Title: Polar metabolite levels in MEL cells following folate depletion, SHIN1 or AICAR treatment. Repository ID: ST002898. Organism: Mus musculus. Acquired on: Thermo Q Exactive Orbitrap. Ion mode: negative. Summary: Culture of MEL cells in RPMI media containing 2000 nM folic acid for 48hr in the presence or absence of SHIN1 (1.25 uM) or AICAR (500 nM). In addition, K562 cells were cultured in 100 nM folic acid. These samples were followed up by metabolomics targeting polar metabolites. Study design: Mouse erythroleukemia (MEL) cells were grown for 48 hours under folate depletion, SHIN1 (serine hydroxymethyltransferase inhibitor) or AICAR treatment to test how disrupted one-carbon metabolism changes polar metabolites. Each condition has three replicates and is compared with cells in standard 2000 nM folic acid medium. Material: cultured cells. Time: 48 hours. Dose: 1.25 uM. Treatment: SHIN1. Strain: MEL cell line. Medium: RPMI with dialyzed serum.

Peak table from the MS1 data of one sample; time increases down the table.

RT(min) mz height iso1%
12.53 175.024 5.7e5 8
12.53 274.020 3.0e5 10
12.53 127.003 2.8e5 -
12.53 333.046 1.6e5 -
12.53 247.009 1.3e5 -
12.53 299.052 1.2e5 -
12.53 346.041 8.2e4 -
12.53 233.030 7.8e4 -
12.53 359.026 6.8e4 -
12.53 421.062 6.1e4 -
12.57 116.983 4.8e5 -
12.57 124.988 2.6e5 -
12.57 230.030 1.2e5 -
12.57 186.041 9.6e4 -
12.61 346.078 5.0e5 17
12.61 318.083 3.9e5 12
12.61 288.036 7.3e4 -
12.65 154.965 2.9e5 -
12.65 197.986 2.2e5 -
12.65 331.031 2.2e5 12
12.65 307.030 1.8e5 -
12.65 412.049 8.1e4 -
12.65 371.025 7.4e4 -
12.65 494.041 6.2e4 -
12.69 289.020 2.2e5 -
12.73 317.062 1.3e5 -
12.73 330.046 6.5e4 -
12.77 331.042 5.1e5 11
12.77 260.041 2.3e5 -
12.77 352.045 1.7e5 -
12.77 96.977 1.6e5 -
12.77 461.057 1.5e5 -
12.77 261.025 1.4e5 -
12.77 130.998 1.3e5 -
12.77 339.057 1.2e5 -
12.77 255.025 1.1e5 -
12.77 328.030 6.4e4 -
12.81 300.036 4.3e5 14
12.81 410.926 1.2e5 -
12.81 550.067 6.8e4 -
12.81 432.908 6.4e4 -
12.84 272.041 2.7e5 13
12.84 410.914 1.9e5 -
12.84 343.042 1.7e5 -
12.88 207.014 6.1e5 -
12.88 423.022 2.5e5 -
12.88 166.054 2.3e5 -
12.88 351.037 2.2e5 -
12.88 407.027 1.8e5 -
12.88 326.043 1.1e5 -
12.92 337.041 7.8e5 12
12.92 335.045 4.3e5 21
12.96 290.051 3.7e5 11
12.96 96.977 1.6e5 -
12.96 201.004 9.9e4 -
13.00 259.009 7.2e5 11
13.00 189.004 4.6e5 8
13.00 143.035 2.5e5 -
13.00 215.019 1.8e5 -
13.00 157.013 6.1e4 -
13.06 258.025 1.5e5 -
13.09 579.027 3.3e5 19
13.09 276.036 1.1e5 -
13.09 200.020 8.8e4 -
13.11 465.093 8.2e5 18
13.11 75.009 6.9e5 2
13.11 128.035 6.6e5 -
13.11 422.026 5.9e5 -
13.11 279.052 5.5e5 -
13.11 114.019 5.2e5 -
13.11 133.014 4.5e5 -
13.11 393.012 4.3e5 -
13.11 146.993 3.0e5 -
13.11 442.017 1.7e5 13
13.11 96.977 1.6e5 -
13.11 177.004 1.6e5 -
13.11 407.027 1.6e5 -
13.11 310.988 1.1e5 -
13.11 388.965 9.1e4 -
13.11 137.034 8.8e4 -
13.11 228.998 8.7e4 -
13.11 135.035 7.1e4 -
13.11 487.074 6.9e4 -
13.11 395.027 6.2e4 -
13.14 271.472 8.5e5 21
13.14 350.036 2.2e5 -
13.14 198.988 1.5e5 -
13.14 196.050 7.6e4 -
13.14 141.019 7.0e4 -
13.14 532.967 6.1e4 -
13.16 361.041 5.5e5 13
13.16 374.036 3.0e5 14
13.16 154.998 2.3e5 -
13.16 565.933 1.3e5 26
13.16 272.471 9.2e4 -
13.19 243.014 9.3e4 -
13.19 376.052 8.3e4 -
13.19 479.067 7.7e4 -
13.19 157.014 6.3e4 -
13.21 111.009 4.6e5 -
